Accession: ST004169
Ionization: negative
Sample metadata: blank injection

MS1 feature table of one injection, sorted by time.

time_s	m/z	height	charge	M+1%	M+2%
100	314.076	7.1e5	-	-	-
100	315.073	6.1e5	-	-	-
100	181.027	3.7e5	-	-	-
100	269.211	2.9e5	-	-	-
100	213.184	2.5e5	-	-	-
100	142.003	2.1e5	-	-	-
100	271.227	2.0e5	-	-	-
102	239.058	1.6e7	1	2	10
102	223.027	5.1e6	-	-	-
102	240.057	1.8e6	-	-	-
102	199.169	1.4e6	1	12	-
102	297.046	8.5e5	-	-	-
102	385.176	7.2e5	-	-	-
102	355.166	6.2e5	-	-	-
102	167.019	4.5e5	-	-	-
102	299.200	2.6e5	-	-	-
102	233.153	2.6e5	-	-	-
102	304.058	2.3e5	-	-	-
102	297.242	1.8e5	-	-	-
102	77.013	1.7e5	-	-	-
104	109.003	5.5e6	-	-	-
104	171.137	2.7e6	1	9	-
104	299.025	2.0e6	-	-	-
104	225.024	6.1e5	-	-	-
104	224.026	5.6e5	-	-	-
104	185.153	4.7e5	-	-	-
104	281.041	4.3e5	-	-	-
104	263.031	3.6e5	-	-	-
104	248.079	3.2e5	-	-	-
104	205.158	2.1e5	-	-	-
104	375.022	2.0e5	-	-	-
104	269.247	1.7e5	-	-	-
104	180.522	1.7e5	-	-	-
106	157.122	1.6e7	1	8	-
106	124.993	5.9e5	-	-	-
106	241.038	4.5e5	-	-	-
106	301.022	2.9e5	-	-	-
106	377.002	2.8e5	-	-	-
106	136.008	2.2e5	-	-	-
106	155.106	1.7e5	-	-	-
108	160.510	3.8e5	-	-	-
108	150.007	2.8e5	-	-	-
110	165.039	3.6e7	1	3	6
110	166.039	3.0e6	1	8	-
110	149.008	2.9e6	-	-	-
110	173.117	1.8e6	-	-	-
110	125.003	4.3e5	-	-	-
110	301.004	4.2e5	-	-	-
110	302.983	4.1e5	-	-	-
110	194.019	2.3e5	-	-	-
112	143.106	9.5e6	1	7	-
112	185.080	3.0e5	-	-	-
112	185.117	2.4e5	-	-	-
112	183.003	1.7e5	-	-	-
114	151.997	6.1e5	-	-	-
114	124.993	4.9e5	-	-	-
114	99.044	3.7e5	-	-	-
114	242.175	3.6e5	-	-	-
116	129.091	5.9e6	-	-	-
116	225.006	3.4e6	-	-	-
116	106.039	9.8e5	-	-	-
116	222.041	8.3e5	-	-	-
116	124.993	5.4e5	-	-	-
116	148.951	4.8e5	-	-	-
116	149.987	4.2e5	-	-	-
116	226.005	4.0e5	-	-	-
116	227.003	3.4e5	-	-	-
116	92.024	1.9e5	-	-	-
116	181.026	1.7e5	-	-	-
118	115.075	3.0e7	-	-	-
118	167.019	1.5e6	-	-	-
118	171.101	1.3e6	-	-	-
118	159.065	9.8e5	-	-	-
118	99.007	5.4e5	-	-	-
118	159.101	2.4e5	-	-	-
118	141.091	2.3e5	-	-	-
118	125.005	1.9e5	-	-	-
118	199.096	1.8e5	-	-	-
118	127.075	1.8e5	-	-	-
120	139.005	1.8e5	-	-	-
124	166.053	7.7e6	-	-	-
128	72.992	2.4e6	-	-	-
130	222.041	1.4e6	-	-	-
130	103.039	7.7e5	-	-	-
131	149.999	5.7e5	-	-	-
131	331.021	3.2e5	-	-	-
133	247.523	8.6e5	2	37	-
133	225.015	6.3e5	1	11	-
133	151.038	2.2e5	-	-	-
133	170.959	1.9e5	-	-	-
135	91.021	1.3e6	-	-	-
144	208.015	3.7e5	-	-	-
144	295.021	2.5e5	-	-	-
144	128.966	2.0e5	-	-	-
146	183.012	1.2e6	2	24	-
146	150.990	5.9e5	-	-	-
148	141.936	1.8e5	-	-	-
148	162.006	1.7e5	-	-	-
150	194.019	2.3e5	-	-	-
154	183.504	3.4e5	-	-	-
154	181.026	2.2e5	-	-	-
154	164.679	2.0e5	-	-	-
155	149.987	4.6e5	-	-	-
155	136.008	2.3e5	-	-	-
157	222.041	6.3e5	-	-	-
157	164.016	1.9e5	-	-	-
159	136.019	2.2e5	-	-	-
161	106.040	6.0e5	-	-	-
161	112.984	5.8e5	-	-	-
161	132.055	1.8e5	-	-	-
163	124.993	4.6e5	-	-	-
165	194.019	2.7e5	-	-	-
168	83.024	5.7e5	-	-	-
168	125.002	4.6e5	-	-	-
170	109.003	5.3e6	-	-	-
171	124.993	5.1e5	-	-	-
171	149.987	3.9e5	-	-	-
173	194.019	2.4e5	-	-	-
175	168.998	6.6e5	-	-	-
175	164.001	2.1e5	-	-	-
177	166.053	6.7e6	-	-	-
179	85.028	7.1e5	-	-	-
181	194.019	2.5e5	-	-	-
183	164.009	2.6e7	-	-	-
183	207.999	3.6e5	-	-	-
187	181.027	2.1e5	-	-	-
193	125.003	4.9e5	-	-	-
197	118.003	1.4e7	-	-	-
197	248.972	1.3e6	-	-	-
201	124.993	4.9e5	-	-	-
201	160.510	4.5e5	-	-	-
203	150.001	3.7e5	-	-	-
205	248.025	2.0e5	-	-	-
207	125.003	4.9e5	-	-	-
207	181.998	1.9e5	-	-	-
209	149.999	5.2e5	-	-	-
209	324.037	3.0e5	-	-	-
211	177.004	3.1e5	-	-	-
213	149.987	4.1e5	-	-	-
213	208.015	3.1e5	-	-	-
213	136.008	1.9e5	-	-	-
213	112.050	1.7e5	-	-	-
221	222.041	1.3e6	-	-	-
221	154.024	4.5e5	-	-	-
223	124.993	4.7e5	-	-	-
229	136.019	2.4e5	-	-	-
233	100.002	3.7e6	-	-	-
233	72.992	3.3e6	-	-	-
233	132.055	2.6e5	-	-	-
233	191.019	2.0e5	-	-	-
237	222.041	1.1e6	-	-	-
237	150.990	6.6e5	-	-	-
237	213.017	1.8e5	-	-	-
239	194.019	2.6e5	-	-	-
243	179.020	1.3e7	-	-	-
243	124.993	4.6e5	-	-	-
243	149.987	3.7e5	-	-	-
243	136.008	2.0e5	-	-	-
243	220.010	1.7e5	-	-	-
245	180.006	3.1e5	-	-	-
245	181.026	2.0e5	-	-	-
246	106.040	6.8e5	-	-	-
248	83.024	6.3e5	-	-	-
248	107.035	1.8e5	-	-	-
248	125.034	1.7e5	-	-	-
252	168.004	3.1e5	-	-	-
252	102.008	2.4e5	-	-	-
252	136.008	2.0e5	-	-	-
255	164.009	2.2e7	-	-	-
255	166.053	6.7e6	-	-	-
255	149.988	3.7e5	-	-	-
255	210.032	3.0e5	-	-	-
259	124.993	4.6e5	-	-	-
270	181.027	1.9e5	-	-	-
274	171.003	3.1e5	-	-	-
276	143.008	2.5e5	-	-	-
280	136.008	2.2e5	-	-	-
280	352.040	1.6e5	-	-	-
282	164.009	2.1e7	-	-	-
282	166.053	6.9e6	-	-	-
282	124.993	4.2e5	-	-	-
282	208.015	3.0e5	-	-	-
288	198.041	2.0e5	-	-	-
290	118.003	1.2e7	-	-	-
290	179.020	1.1e7	-	-	-
290	106.040	1.7e6	-	-	-
290	109.039	7.1e5	-	-	-
290	134.034	2.6e5	-	-	-
292	222.041	1.0e6	-	-	-
292	150.000	4.0e5	-	-	-
296	166.053	7.3e6	-	-	-
298	83.024	6.4e5	-	-	-
298	137.011	2.7e5	-	-	-
298	82.028	2.2e5	-	-	-
304	164.009	1.9e7	-	-	-
304	100.002	3.0e6	-	-	-
306	125.003	3.2e5	-	-	-
306	194.018	2.8e5	-	-	-
308	248.079	2.0e5	-	-	-
308	191.019	1.9e5	-	-	-
